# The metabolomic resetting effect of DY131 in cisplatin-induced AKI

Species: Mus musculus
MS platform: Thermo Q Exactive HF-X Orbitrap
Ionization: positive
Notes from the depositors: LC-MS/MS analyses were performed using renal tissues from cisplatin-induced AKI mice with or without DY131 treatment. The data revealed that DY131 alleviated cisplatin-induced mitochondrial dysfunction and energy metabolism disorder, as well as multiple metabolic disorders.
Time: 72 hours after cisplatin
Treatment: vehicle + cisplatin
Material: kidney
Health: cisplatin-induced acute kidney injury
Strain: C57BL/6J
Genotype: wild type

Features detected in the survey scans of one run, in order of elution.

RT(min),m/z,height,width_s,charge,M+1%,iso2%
8.12,305.1,3.9e5,5,-,-,-
8.12,290.1,1.4e5,7,-,-,-
8.12,335.1,1.1e5,7,-,-,-
8.12,321.1,1.1e5,6,-,-,-
8.12,303.0,2.8e4,6,-,-,-
8.12,175.1,1.0e4,5,-,-,-
8.14,263.1,1.7e5,5,-,-,-
8.14,377.1,5.7e4,8,-,-,-
8.14,444.0,3.3e4,8,-,-,-
8.14,628.1,3.1e4,5,-,-,-
8.14,339.1,2.5e4,8,-,-,-
8.14,207.2,2.0e4,7,-,-,-
8.14,311.2,1.7e4,7,-,-,-
8.14,179.1,1.7e4,6,-,-,-
8.14,302.2,1.6e4,7,-,-,-
8.14,213.1,1.5e4,5,-,-,-
8.15,314.1,3.9e4,3,-,-,-
8.15,856.1,2.1e4,4,-,-,-
8.15,318.2,1.5e4,8,-,-,-
8.17,313.1,1.9e4,4,-,-,-
8.17,81.0,1.3e4,7,-,-,-
8.17,312.1,1.3e4,5,-,-,-
8.17,145.1,1.0e4,6,-,-,-
8.19,228.2,5.1e4,29,-,-,-
8.20,405.2,3.1e5,4,1,16,-
8.20,195.1,2.4e4,24,-,-,-
8.20,391.1,1.6e4,8,-,-,-
8.22,288.2,1.8e5,9,-,-,-
8.22,443.0,6.9e4,6,-,-,-
8.23,370.1,3.5e5,6,-,-,-
8.23,198.1,3.2e5,11,-,-,-
8.23,425.0,1.5e5,6,1,33,-
8.23,276.2,1.4e5,8,-,-,-
8.23,225.2,1.1e5,30,-,-,-
8.23,221.0,4.3e4,4,-,-,-
8.23,447.1,4.1e4,8,-,-,-
8.25,212.2,5.6e4,6,-,-,-
8.26,183.4,2.6e5,6,-,-,-
8.26,184.8,2.5e5,5,-,-,-
8.26,399.1,1.5e5,11,-,-,-
8.26,209.2,4.9e4,28,-,-,-
8.29,99.0,2.5e5,11,-,-,-
8.29,166.0,2.2e5,7,-,-,-
8.29,427.1,1.8e5,6,-,-,-
8.29,159.1,6.4e4,19,-,-,-
8.31,140.0,1.3e5,13,-,-,-
8.31,235.1,1.0e5,7,-,-,-
8.31,381.0,9.0e4,4,-,-,-
8.31,319.2,7.1e4,4,-,-,-
8.32,338.1,3.4e5,5,-,-,-
8.32,389.1,1.2e5,9,-,-,-
8.32,342.0,7.5e4,10,-,-,-
8.32,139.1,6.6e4,16,-,-,-
8.32,441.0,5.7e4,14,-,-,-
8.34,240.1,2.9e5,16,-,-,-
8.36,405.0,2.2e5,4,-,-,-
8.36,238.1,2.1e5,4,-,-,-
8.36,264.0,1.6e5,11,-,-,-
8.37,340.0,1.1e5,15,-,-,-
8.37,312.0,1.0e5,3,-,-,-
8.37,219.0,5.3e4,6,-,-,-
8.39,378.0,2.3e5,4,-,-,-
8.39,318.2,1.9e5,5,-,-,-
8.39,395.1,2.8e4,7,-,-,-
8.40,177.1,3.1e4,7,-,-,-
8.40,273.1,3.0e4,5,-,-,-
8.40,317.0,2.6e4,24,-,-,-
8.42,419.3,3.8e4,16,-,-,-
8.42,155.1,3.7e4,124,-,-,-
8.43,217.1,2.3e4,12,-,-,-
8.45,508.0,7.4e4,5,-,-,-
8.45,150.1,3.0e4,19,-,-,-
8.45,527.1,2.8e4,7,-,-,-
8.45,210.1,2.0e4,6,-,-,-
8.45,326.2,1.7e4,5,-,-,-
8.46,256.1,1.8e5,10,-,-,-
8.46,550.0,1.8e5,4,-,-,-
8.46,256.3,5.0e4,36,-,-,-
8.46,708.3,4.9e4,5,-,-,-
8.46,91.1,2.4e4,111,-,-,-
8.48,200.1,2.4e4,6,-,-,-
8.48,164.1,1.8e4,49,-,-,-
8.50,254.0,9.7e4,6,-,-,-
8.50,425.0,7.8e4,7,-,-,-
8.50,433.2,2.7e4,7,-,-,-
8.50,325.1,1.6e4,9,-,-,-
8.50,178.1,1.3e4,9,-,-,-
8.51,276.2,1.5e5,5,-,-,-
8.51,406.1,9.0e4,3,-,-,-
8.51,177.1,2.2e4,8,-,-,-
8.51,173.1,1.9e4,31,-,-,-
8.51,221.1,1.2e4,5,-,-,-
8.53,223.1,1.3e5,5,-,-,-
8.53,237.1,7.4e4,24,-,-,-
8.53,259.1,3.9e4,5,-,-,-
8.53,316.2,1.8e4,6,-,-,-
8.54,345.1,2.2e5,7,1,12,-
8.54,143.1,8.9e4,37,-,-,-
8.54,379.0,7.6e4,4,-,-,-
8.54,209.2,5.0e4,9,-,-,-
